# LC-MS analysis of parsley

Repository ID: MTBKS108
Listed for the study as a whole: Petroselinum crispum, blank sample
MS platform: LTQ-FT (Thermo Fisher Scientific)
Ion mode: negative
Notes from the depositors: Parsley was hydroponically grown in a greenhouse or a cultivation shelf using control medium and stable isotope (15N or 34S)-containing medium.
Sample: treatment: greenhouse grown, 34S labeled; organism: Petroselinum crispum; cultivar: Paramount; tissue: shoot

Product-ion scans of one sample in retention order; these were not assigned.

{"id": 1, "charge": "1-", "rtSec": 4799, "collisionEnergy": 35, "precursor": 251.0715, "mzs": [149.1663,161.0564,165.0242,166.9154,168.9657,174.0459,179.0909,185.1876,195.2067,206.0518,207.1672,208.1659,209.0303,221.1736,222.1541,223.0987,233.0902], "intensities": [65,77,71,63,77,77,269,71,212,128,530,434,285,86,178,1000,309]}

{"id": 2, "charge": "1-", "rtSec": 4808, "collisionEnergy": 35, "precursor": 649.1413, "mzs": [503.4080,546.1198,599.7803,603.4622,605.1476,613.3796,630.7689,631.6000], "intensities": [31,39,37,33,1000,32,36,53]}

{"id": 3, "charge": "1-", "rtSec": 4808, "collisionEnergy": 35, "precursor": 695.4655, "mzs": [247.2554,293.3548,415.2920,417.3711,419.1748,432.7714,433.4109,483.0214,537.3773,631.0187,649.2145,651.3338,658.8900,677.2346], "intensities": [79,31,1000,32,32,55,447,70,30,652,31,154,39,113]}

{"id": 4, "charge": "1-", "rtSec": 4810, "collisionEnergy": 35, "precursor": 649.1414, "mzs": [563.7111,573.2138,602.9471,605.1689,613.3798,631.2325], "intensities": [32,33,40,1000,37,33]}

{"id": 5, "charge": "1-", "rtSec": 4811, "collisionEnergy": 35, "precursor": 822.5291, "mzs": [761.7083,762.3650,786.5020], "intensities": [64,1000,33]}

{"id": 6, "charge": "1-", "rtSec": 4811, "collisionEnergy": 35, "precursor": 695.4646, "mzs": [211.1718,279.2507,415.2002,417.3353,431.2988,433.2339,439.7925,447.2267,630.9931,636.6558,649.2295,651.4134,677.4741], "intensities": [65,1000,694,32,43,403,33,76,340,30,61,84,35]}

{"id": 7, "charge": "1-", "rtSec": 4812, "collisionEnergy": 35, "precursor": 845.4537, "mzs": [549.3353,567.2994,585.2316,781.0804,800.9072,827.5825], "intensities": [54,242,1000,594,40,194]}

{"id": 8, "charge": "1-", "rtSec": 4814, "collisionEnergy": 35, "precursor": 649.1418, "mzs": [296.7823,605.1436,607.2108,613.1883,631.3898], "intensities": [32,1000,33,52,66]}

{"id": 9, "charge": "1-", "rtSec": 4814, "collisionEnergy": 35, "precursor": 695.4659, "mzs": [279.2926,415.2895,433.3441,435.3019,441.4634,497.1713,537.2661,631.0737,651.1812,677.2127], "intensities": [1000,922,504,33,30,38,55,563,63,51]}

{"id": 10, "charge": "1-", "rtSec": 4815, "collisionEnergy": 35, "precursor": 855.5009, "mzs": [241.2171,277.2659,279.3473,297.0309,413.1739,415.3975,575.2916,577.3414,593.5130,595.3973,727.5584,747.5585,768.2327,793.6150,808.8301,809.6194,819.3412,837.3571], "intensities": [198,467,469,160,693,173,896,1000,160,261,178,108,106,98,103,196,135,251]}

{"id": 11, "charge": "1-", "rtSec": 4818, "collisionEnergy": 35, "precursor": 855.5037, "mzs": [277.3438,279.2922,297.1163,413.2442,415.3726,523.4780,575.2961,577.2748,593.3721,595.4051,693.5721,695.5655,719.4166,775.4147,777.3380,794.9271,809.1967,837.4924], "intensities": [757,250,215,597,341,173,609,1000,171,256,167,123,141,192,124,276,380,191]}

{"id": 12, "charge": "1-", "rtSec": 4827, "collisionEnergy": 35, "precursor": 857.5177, "mzs": [240.9874,277.2093,279.3018,296.9482,413.4620,415.1282,433.1967,575.3041,577.3716,579.3124,595.3804,597.4568,693.2956], "intensities": [44,51,1000,178,63,442,63,31,762,70,292,68,90]}

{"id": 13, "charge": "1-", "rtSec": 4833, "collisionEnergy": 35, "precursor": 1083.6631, "mzs": [504.1907,563.1970,938.9242,1020.8047,1064.7545,1065.6813], "intensities": [399,498,1000,531,315,881]}

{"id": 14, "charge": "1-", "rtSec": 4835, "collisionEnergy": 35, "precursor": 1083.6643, "mzs": [564.0605,699.3435,752.7108,887.9071,889.5353,928.7286,1010.9548,1023.0088,1039.3480,1043.5906,1065.7826], "intensities": [1000,232,366,295,216,340,499,233,338,248,279]}

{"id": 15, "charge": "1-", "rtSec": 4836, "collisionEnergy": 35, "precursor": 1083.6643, "mzs": [606.3766,745.0007,919.6628,979.3420,1010.2106,1019.8461,1027.9410,1040.6891,1048.5364,1064.9390], "intensities": [424,329,332,1000,376,372,544,472,376,275]}

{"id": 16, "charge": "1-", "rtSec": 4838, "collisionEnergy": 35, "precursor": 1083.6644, "mzs": [527.4531,563.1809,564.3413,661.0995,727.5788,736.8555,753.5673,899.0048,1003.3721,1051.3540,1063.2079], "intensities": [493,175,736,428,250,517,139,176,494,1000,320]}

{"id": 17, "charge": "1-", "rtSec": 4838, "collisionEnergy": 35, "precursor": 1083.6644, "mzs": [563.9945,665.6816,793.5094,811.4197,889.1621,917.1053,931.2948,1043.1974], "intensities": [523,1000,234,446,443,312,945,337]}

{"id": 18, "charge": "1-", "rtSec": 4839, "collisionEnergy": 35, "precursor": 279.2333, "mzs": [233.2867,235.0991,236.8569,259.2272,261.2467,263.1119], "intensities": [42,33,39,43,1000,58]}

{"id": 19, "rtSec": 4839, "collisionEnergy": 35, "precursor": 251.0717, "mzs": [168.8720,178.9820,194.1385,195.1103,207.1376,208.1900,208.9566,222.1470,223.1444,223.9181,233.0890], "intensities": [198,108,296,252,673,576,311,920,1000,102,395]}

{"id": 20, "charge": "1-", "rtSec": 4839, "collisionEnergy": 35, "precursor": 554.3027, "mzs": [504.2314,535.4348], "intensities": [1000,56]}

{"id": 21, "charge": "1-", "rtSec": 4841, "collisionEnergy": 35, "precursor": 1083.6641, "mzs": [651.4998,889.2914,1048.5791,1054.2748,1069.7798], "intensities": [1000,199,304,349,244]}

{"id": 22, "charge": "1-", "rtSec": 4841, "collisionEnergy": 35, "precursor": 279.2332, "mzs": [82.9660,233.2507,234.9271,243.7231,251.0828,261.1968,262.9634], "intensities": [51,68,116,63,58,1000,51]}

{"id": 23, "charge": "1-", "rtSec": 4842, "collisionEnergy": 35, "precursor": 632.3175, "mzs": [323.0726,381.0929,403.0881,420.1277,471.3687,504.2293,511.9905,530.5252,533.7369,550.6392,559.6754,563.9988,572.0870,573.0956,585.8801,604.7532,610.5434,614.3983], "intensities": [557,750,399,375,286,976,557,353,380,581,332,1000,370,397,344,757,330,919]}

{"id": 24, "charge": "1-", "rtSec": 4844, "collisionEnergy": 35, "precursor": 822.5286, "mzs": [674.8864,691.2751,761.7331,762.4409,778.4143,786.5901], "intensities": [36,46,49,1000,35,35]}

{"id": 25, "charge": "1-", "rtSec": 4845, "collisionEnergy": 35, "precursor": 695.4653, "mzs": [279.2692,413.1714,415.2844,416.6842,433.3376,631.0206,645.1376,651.0486,677.2911], "intensities": [1000,62,856,34,278,648,35,30,48]}

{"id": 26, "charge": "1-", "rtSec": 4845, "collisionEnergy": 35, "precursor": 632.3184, "mzs": [216.0621,248.2291,319.0796,390.1409,461.2950,504.1646,506.2916,516.4227,519.0210,556.6893,563.9751,568.5834,572.3598,585.5733,596.1840,610.4354,613.8674,614.4754], "intensities": [373,261,286,274,317,225,281,198,238,1000,723,373,498,298,357,250,189,403]}

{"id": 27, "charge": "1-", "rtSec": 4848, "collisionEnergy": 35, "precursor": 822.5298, "mzs": [762.3828,778.4739], "intensities": [1000,33]}

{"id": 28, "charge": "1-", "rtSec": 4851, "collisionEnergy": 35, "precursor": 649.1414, "mzs": [403.2502,504.3624,564.0677,565.1373,605.2133,612.7070,634.2604], "intensities": [51,36,111,31,1000,47,30]}

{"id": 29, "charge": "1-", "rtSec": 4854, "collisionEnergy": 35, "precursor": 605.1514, "mzs": [269.0577,311.1339,443.1033,455.2573,473.1387,545.2868,563.2928], "intensities": [1000,33,41,46,344,298,746]}

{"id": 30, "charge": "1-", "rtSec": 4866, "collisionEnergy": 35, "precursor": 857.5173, "mzs": [279.3027,297.0283,315.2980,415.3025,417.0071,576.4128,577.3651,595.2664,796.0535,797.6138,811.4894,825.4025], "intensities": [694,103,56,487,35,34,1000,195,45,37,38,46]}

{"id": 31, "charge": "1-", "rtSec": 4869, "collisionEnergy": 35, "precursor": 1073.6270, "mzs": [713.0948,764.4565,963.2126,1010.3408,1027.8772,1029.1001,1037.4457,1053.0591], "intensities": [318,652,183,256,164,299,1000,209]}

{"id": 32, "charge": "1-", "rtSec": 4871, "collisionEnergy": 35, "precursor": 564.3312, "mzs": [269.0536,270.1805,504.3229], "intensities": [55,91,1000]}

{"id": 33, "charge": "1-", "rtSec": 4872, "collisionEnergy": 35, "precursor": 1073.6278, "mzs": [471.0952,727.2352,897.7953,957.6296,968.8293,1010.6511,1027.6682,1035.7305,1043.5493], "intensities": [572,551,322,438,939,297,1000,256,845]}

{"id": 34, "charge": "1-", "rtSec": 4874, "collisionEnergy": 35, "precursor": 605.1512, "mzs": [269.0792,311.0433,443.1917,473.2638,545.1791,563.1811], "intensities": [1000,48,53,355,333,600]}

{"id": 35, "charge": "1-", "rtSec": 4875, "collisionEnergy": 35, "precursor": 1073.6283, "mzs": [523.5671,738.2207,840.8224,944.0201,948.6703,1055.6914], "intensities": [1000,597,882,493,318,421]}

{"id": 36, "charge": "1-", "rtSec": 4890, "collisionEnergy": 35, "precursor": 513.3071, "mzs": [253.1275,277.3243,469.1864,495.4478], "intensities": [47,1000,33,53]}

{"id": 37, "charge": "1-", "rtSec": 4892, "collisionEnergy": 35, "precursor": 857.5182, "mzs": [241.1760,277.2759,279.2193,297.0836,413.3354,415.1952,416.2874,575.3849,576.0501,577.3193,578.5580,595.3134,695.2510,761.6282,817.0187,821.6527,841.8690], "intensities": [40,32,1000,98,46,554,46,37,35,969,62,190,38,30,31,31,31]}

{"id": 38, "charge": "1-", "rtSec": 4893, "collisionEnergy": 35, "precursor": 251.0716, "mzs": [96.9059,125.1045,149.0340,162.8046,173.8071,179.2294,180.9108,195.1733,204.9403,207.1825,208.2314,209.0541,214.9996,222.1475,223.1283,231.1302,232.7350,235.1765], "intensities": [188,114,385,198,155,297,115,157,441,651,299,313,133,1000,710,195,462,216]}

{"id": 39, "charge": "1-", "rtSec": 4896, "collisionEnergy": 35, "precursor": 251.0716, "mzs": [96.9931,109.9274,117.9241,152.8847,167.0996,179.1938,194.2332,206.2315,208.0932,209.0402,220.9246,222.1873,223.2215,224.0434,230.9081,232.2312,233.1945,234.0971], "intensities": [117,71,253,153,119,162,120,1000,348,141,136,943,510,71,361,153,709,128]}

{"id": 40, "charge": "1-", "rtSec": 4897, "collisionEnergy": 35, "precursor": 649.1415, "mzs": [313.3218,589.0856,605.3037,607.3409,612.5844], "intensities": [36,41,1000,64,55]}

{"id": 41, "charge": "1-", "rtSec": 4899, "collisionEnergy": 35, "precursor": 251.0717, "mzs": [119.0443,160.8367,166.0125,169.1736,179.1914,193.2155,193.9064,207.0963,208.1150,209.1838,213.1000,215.1241,222.1702,223.0872,233.2056,234.0106,234.9424], "intensities": [194,479,96,105,125,328,147,857,1000,521,96,115,115,433,919,125,352]}

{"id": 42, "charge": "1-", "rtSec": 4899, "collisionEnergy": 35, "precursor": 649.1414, "mzs": [269.1425,512.5606,589.3326,603.0723,605.2148,630.7400], "intensities": [34,35,56,45,1000,46]}

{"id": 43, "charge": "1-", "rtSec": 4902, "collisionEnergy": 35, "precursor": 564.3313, "mzs": [268.9980,270.1458,504.3190], "intensities": [30,42,1000]}

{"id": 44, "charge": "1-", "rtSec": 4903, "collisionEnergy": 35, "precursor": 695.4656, "mzs": [211.1791,279.3494,415.1949,417.2164,433.2716,459.4282,463.0836,630.8867,649.8058,651.0044,677.3692], "intensities": [34,838,896,46,374,31,39,1000,37,53,72]}

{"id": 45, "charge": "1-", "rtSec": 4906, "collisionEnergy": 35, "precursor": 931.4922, "mzs": [307.3155,347.1623,380.3225,419.3478,439.4973,485.3073,557.3323,581.0411,587.6210,598.1447,625.2397,635.4739,781.1378,833.7109,885.0648,899.7311,913.3950,928.1995], "intensities": [523,336,436,432,485,800,238,287,795,263,385,1000,262,360,655,287,999,262]}

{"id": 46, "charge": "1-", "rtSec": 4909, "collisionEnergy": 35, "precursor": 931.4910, "mzs": [269.0688,381.1700,409.3168,427.3215,453.2949,521.4682,531.0007,580.7652,614.4271,624.8723,683.3356,706.6799,759.2839,797.6900,847.3627,885.1149,912.8303,913.4376], "intensities": [366,268,214,237,454,580,1000,209,441,378,519,560,326,438,691,436,417,710]}

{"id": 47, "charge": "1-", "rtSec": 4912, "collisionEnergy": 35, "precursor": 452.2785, "mzs": [255.2654], "intensities": [1000]}

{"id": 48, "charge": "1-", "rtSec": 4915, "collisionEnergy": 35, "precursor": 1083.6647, "mzs": [467.1439,563.3272,577.6382,613.5293,789.3282,810.5718,847.2229,921.1775,1012.1221,1037.1841,1065.8285], "intensities": [257,362,271,211,319,406,917,203,443,458,1000]}

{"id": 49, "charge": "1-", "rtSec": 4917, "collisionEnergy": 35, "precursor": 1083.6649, "mzs": [504.2961,562.8466,563.8179,564.4763,696.9346,749.5010,777.3880,869.3837,918.8219,975.5994,1009.3091,1039.4442], "intensities": [189,209,669,969,990,321,1000,228,346,268,325,572]}

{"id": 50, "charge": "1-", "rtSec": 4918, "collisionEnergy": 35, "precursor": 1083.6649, "mzs": [823.1274,950.6985,992.3615,1022.4779,1066.1780], "intensities": [744,625,773,1000,156]}

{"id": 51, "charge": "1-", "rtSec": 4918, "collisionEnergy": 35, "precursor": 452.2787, "mzs": [255.2815], "intensities": [1000]}

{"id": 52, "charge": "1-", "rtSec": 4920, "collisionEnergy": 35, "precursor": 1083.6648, "mzs": [563.3001,564.2374,656.8737,727.7623,1064.9496], "intensities": [277,1000,78,241,271]}

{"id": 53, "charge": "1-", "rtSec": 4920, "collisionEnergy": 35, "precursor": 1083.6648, "mzs": [488.4450,564.3885,565.0085,751.8405,953.1719,955.9286,1020.6177], "intensities": [724,292,384,214,725,370,1000]}

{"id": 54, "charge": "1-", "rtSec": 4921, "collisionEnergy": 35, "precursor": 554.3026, "mzs": [358.0574,360.3210,504.3495,536.2679], "intensities": [31,32,1000,41]}

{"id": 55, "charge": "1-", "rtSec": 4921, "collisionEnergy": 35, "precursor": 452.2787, "mzs": [255.2473], "intensities": [1000]}

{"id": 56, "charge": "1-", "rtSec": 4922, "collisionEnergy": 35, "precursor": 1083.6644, "mzs": [565.0946,752.7241,836.2174,849.1593,865.6113,960.8302,968.7128,972.4022], "intensities": [494,885,771,461,570,572,452,1000]}

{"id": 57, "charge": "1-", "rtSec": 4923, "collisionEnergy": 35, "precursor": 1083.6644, "mzs": [869.2812,902.6602,956.8785,961.2424,962.2924,1063.4658], "intensities": [89,152,208,255,119,1000]}

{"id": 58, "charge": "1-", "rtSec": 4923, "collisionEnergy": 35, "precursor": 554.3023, "mzs": [493.3089,504.2616,535.4280], "intensities": [35,1000,84]}

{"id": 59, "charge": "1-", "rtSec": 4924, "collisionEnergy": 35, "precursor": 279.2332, "mzs": [159.0532,233.1508,235.1579,251.0023,259.1045,261.3188,263.1061], "intensities": [30,56,69,49,65,1000,91]}

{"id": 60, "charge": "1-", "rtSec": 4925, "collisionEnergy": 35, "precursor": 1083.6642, "mzs": [665.2969,817.0262], "intensities": [958,1000]}
